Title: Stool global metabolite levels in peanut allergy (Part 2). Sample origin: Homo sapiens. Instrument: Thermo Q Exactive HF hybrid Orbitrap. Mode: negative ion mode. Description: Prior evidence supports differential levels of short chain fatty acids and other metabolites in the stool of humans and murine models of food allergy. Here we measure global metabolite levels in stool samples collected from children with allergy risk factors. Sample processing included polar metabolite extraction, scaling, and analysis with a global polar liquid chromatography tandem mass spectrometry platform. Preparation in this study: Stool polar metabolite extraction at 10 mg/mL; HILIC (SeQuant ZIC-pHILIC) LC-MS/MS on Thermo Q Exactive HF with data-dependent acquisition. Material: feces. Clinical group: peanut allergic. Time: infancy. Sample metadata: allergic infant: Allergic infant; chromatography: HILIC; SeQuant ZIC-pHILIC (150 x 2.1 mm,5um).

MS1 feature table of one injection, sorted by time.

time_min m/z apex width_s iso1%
12.60 135.044 6.5e4 22 -
12.60 134.960 5.7e4 19 -
12.60 195.050 5.0e4 32 -
12.60 116.034 4.9e4 4 -
12.60 221.972 4.4e4 12 -
12.60 246.061 4.3e4 11 -
12.62 218.012 2.4e5 14 -
12.62 199.019 1.6e5 11 -
12.62 99.008 1.5e5 6 -
12.62 166.054 9.2e4 26 -
12.62 89.039 8.6e4 17 -
12.62 138.019 6.6e4 6 -
12.62 115.039 6.4e4 10 -
12.62 315.131 5.7e4 9 -
12.62 228.172 5.1e4 12 -
12.65 294.083 3.1e5 16 9
12.65 93.033 1.8e5 17 -
12.65 268.086 1.7e5 15 -
12.65 190.017 9.0e4 15 -
12.65 145.045 7.6e4 10 -
12.65 171.138 5.3e4 23 -
12.65 132.066 4.7e4 11 -
12.65 143.101 4.6e4 10 -
12.67 164.071 1.1e5 13 -
12.67 165.040 6.9e4 19 -
12.67 168.027 4.4e4 15 -
12.67 154.050 4.3e4 15 -
12.69 167.997 2.0e5 13 -
12.69 419.131 1.3e5 18 23
12.69 98.024 1.2e5 18 -
12.69 144.982 1.2e5 7 -
12.69 133.013 1.2e5 10 -
12.69 89.008 8.7e4 16 -
12.69 138.019 5.8e4 8 -
12.69 119.023 4.8e4 6 -
12.69 94.963 4.4e4 18 -
12.69 143.040 4.4e4 16 -
12.71 93.034 1.6e5 16 -
12.71 121.029 1.2e5 10 -
12.71 182.009 1.1e5 14 -
